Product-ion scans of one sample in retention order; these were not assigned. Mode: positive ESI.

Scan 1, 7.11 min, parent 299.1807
Large (20-100%):
299.1820
Small (0-20%):
297.2502,260.0817,242.9503,240.0766,218.8437,216.9252,162.9054,96.9183,90.9778

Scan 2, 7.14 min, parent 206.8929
Large (20-100%):
82.9440,80.9466
Small (0-20%):
166.1077,165.1102,164.9605,149.0694,148.9816,116.9758,107.0601,91.9410

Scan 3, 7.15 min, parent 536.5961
Large (20-100%):
489.8076,371.8920,282.2801,281.2934,256.2592,218.9156,177.0088,139.0766,125.0218,80.9469

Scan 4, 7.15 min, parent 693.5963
Large (20-100%):
690.6205,677.6271,675.6001,453.0973,441.3190,439.3275,402.7646,394.8679,392.7960,345.2395

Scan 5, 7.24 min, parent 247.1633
Large (20-100%):
124.0869
Small (0-20%):
247.1640,222.8178,206.1359,148.0855,125.0892,78.0632

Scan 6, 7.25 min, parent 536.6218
Large (20-100%):
536.6142
Small (0-20%):
489.8041,408.1412,317.1789,311.3032,299.3073,282.3078,281.2982,277.0175,247.0477

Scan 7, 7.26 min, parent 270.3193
Large (20-100%):
270.3154
Small (0-20%):
231.1203,186.2232,184.9655,173.0954,148.0864,90.0288,82.9432

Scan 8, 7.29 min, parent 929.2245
Large (20-100%):
929.2267
Small (0-20%):
674.9185,559.0887,374.1006,373.1002,372.1003,359.0234,356.0733,355.0761,175.0337

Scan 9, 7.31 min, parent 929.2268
Large (20-100%):
929.2231
Small (0-20%):
926.8306,888.8159,637.2762,475.3028,446.1499,383.7723,291.8724,281.0557,149.0418

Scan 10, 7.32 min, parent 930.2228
Large (20-100%):
930.2234
Small (0-20%):
672.7200,446.1318,432.0780,373.0798,372.1061,285.0117,266.9990,216.9302,207.0019

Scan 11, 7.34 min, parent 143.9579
Large (20-100%):
131.9617,121.9656
Small (0-20%):
119.9825,117.9834,116.9725,115.9625,114.9547,103.9567,82.9359

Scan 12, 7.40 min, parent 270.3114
Large (20-100%):
254.2599,229.0829,213.0047,202.1057,186.2241,170.1503,96.9186

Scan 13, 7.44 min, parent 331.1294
Large (20-100%):
331.1308
Small (0-20%):
329.1197,316.1161,314.0876,300.0730,299.0709,211.1008,182.0362,121.0877,120.0793

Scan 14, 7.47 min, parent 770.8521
Large (20-100%):
498.9009,430.9183,226.9520,158.9639
Small (0-20%):
622.7178,566.9202,499.0546,362.9422,352.9001,296.8741

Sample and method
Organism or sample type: Homo sapiens
MS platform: maXis
Study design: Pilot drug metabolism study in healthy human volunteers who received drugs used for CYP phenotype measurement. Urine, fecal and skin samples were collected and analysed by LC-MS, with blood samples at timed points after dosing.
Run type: standard
Project: DrugMetabolism
Accession: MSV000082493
